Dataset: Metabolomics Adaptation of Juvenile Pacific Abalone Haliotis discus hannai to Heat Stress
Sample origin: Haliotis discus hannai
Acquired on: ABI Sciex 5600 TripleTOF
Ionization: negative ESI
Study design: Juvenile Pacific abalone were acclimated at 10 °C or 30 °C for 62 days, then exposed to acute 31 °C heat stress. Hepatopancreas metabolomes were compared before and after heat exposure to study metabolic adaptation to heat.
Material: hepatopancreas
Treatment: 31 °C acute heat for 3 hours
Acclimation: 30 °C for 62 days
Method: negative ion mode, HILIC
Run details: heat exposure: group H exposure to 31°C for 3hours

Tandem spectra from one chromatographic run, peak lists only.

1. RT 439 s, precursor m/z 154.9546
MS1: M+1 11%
- 59.0161 : 100
- 59.9699 : 1
- 72.9998 : 1
- 75.9626 : 1
- 76.9702 : 7
- 78.9193 : 1
- 94.9835 : 1
- 96.9673 : 1
- 111.0104 : 1

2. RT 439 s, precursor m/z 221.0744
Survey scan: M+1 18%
- 43.0178 : 33
- 59.0128 : 100
- 61.9880 : 29
- 73.0286 : 67
- 74.9822 : 33
- 78.9605 : 33
- 85.0281 : 67
- 87.0446 : 29
- 89.0237 : 33
- 93.0120 : 33
- 99.0458 : 29
- 132.9760 : 33
- 159.0091 : 33
- 203.0307 : 33

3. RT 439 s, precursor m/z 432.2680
- 45.9959 : 2
- 59.0172 : 2
- 61.9868 : 100
- 72.9890 : 1
- 78.9218 : 1
- 102.0571 : 1
- 127.0572 : 2
- 146.0574 : 2
- 157.0059 : 2
- 174.0055 : 2
- 220.0115 : 2
- 257.1557 : 2
- 372.0220 : 2
- 414.1796 : 2

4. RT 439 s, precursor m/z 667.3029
- 61.9880 : 40
- 145.0554 : 20
- 233.0820 : 17
- 244.0843 : 17
- 258.0421 : 17
- 297.1400 : 17
- 305.0036 : 20
- 309.1160 : 17
- 311.1652 : 17
- 381.0644 : 20
- 459.1985 : 20
- 503.2051 : 40
- 566.2198 : 20
- 623.2375 : 100

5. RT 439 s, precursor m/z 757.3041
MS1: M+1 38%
- 218.0565 : 4
- 262.0623 : 9
- 346.0689 : 4
- 364.0877 : 43
- 447.1100 : 4
- 465.1350 : 100
- 554.1827 : 9
- 579.1978 : 4
- 596.1973 : 9
- 638.2228 : 4
- 640.3974 : 4
- 656.2233 : 39
- 703.2047 : 13
- 739.2743 : 9

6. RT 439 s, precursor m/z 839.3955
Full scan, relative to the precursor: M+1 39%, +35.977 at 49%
- 138.9799 : 29
- 171.0411 : 29
- 257.0768 : 29
- 279.0147 : 29
- 364.0662 : 33
- 465.1562 : 67
- 503.1546 : 33
- 618.2098 : 33
- 631.2339 : 33
- 656.2233 : 67
- 657.3002 : 33
- 675.2993 : 33
- 757.2452 : 100
- 795.3357 : 33

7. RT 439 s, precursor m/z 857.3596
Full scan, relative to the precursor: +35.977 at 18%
- 61.9913 : 15
- 323.0288 : 15
- 376.3633 : 13
- 377.2062 : 13
- 396.1171 : 15
- 402.0209 : 13
- 434.0871 : 13
- 480.0276 : 13
- 497.1613 : 100
- 654.2017 : 15
- 675.2773 : 15
- 797.3423 : 15
- 813.3141 : 15
- 839.3490 : 30

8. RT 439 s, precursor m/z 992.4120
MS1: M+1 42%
- 116.9284 : 43
- 256.0909 : 43
- 316.0928 : 43
- 322.1126 : 43
- 336.0179 : 43
- 340.2948 : 43
- 351.0697 : 43
- 367.0540 : 43
- 412.9650 : 43
- 497.1425 : 50
- 610.0884 : 50
- 789.2757 : 50
- 857.2640 : 100
- 974.3245 : 50

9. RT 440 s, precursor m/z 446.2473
- 41.0157 : 17
- 61.9869 : 100
- 73.0263 : 17
- 78.9556 : 20
- 96.9729 : 17
- 105.0142 : 17
- 116.9345 : 17
- 128.0333 : 20
- 150.0570 : 17
- 152.0466 : 17
- 153.0707 : 17
- 154.0634 : 20
- 157.0130 : 17
- 158.0890 : 17

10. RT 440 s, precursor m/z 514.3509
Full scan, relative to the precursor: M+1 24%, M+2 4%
- 61.9880 : 100
- 452.3255 : 1

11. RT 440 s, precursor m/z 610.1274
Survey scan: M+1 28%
- 61.9913 : 19
- 96.9701 : 25
- 166.0170 : 25
- 195.0020 : 12
- 303.0361 : 12
- 306.0501 : 100
- 321.0518 : 12
- 377.1572 : 12
- 386.0129 : 12
- 401.0073 : 12
- 447.1786 : 12
- 484.0542 : 12
- 530.1277 : 19
- 569.6864 : 19

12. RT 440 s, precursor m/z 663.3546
- 87.0210 : 12
- 89.0237 : 12
- 145.1062 : 12
- 158.9985 : 12
- 161.0357 : 12
- 175.0191 : 12
- 179.0579 : 12
- 234.0701 : 24
- 259.1405 : 86
- 303.1634 : 100
- 351.0593 : 24
- 359.1493 : 48
- 451.1218 : 36
- 619.3077 : 24
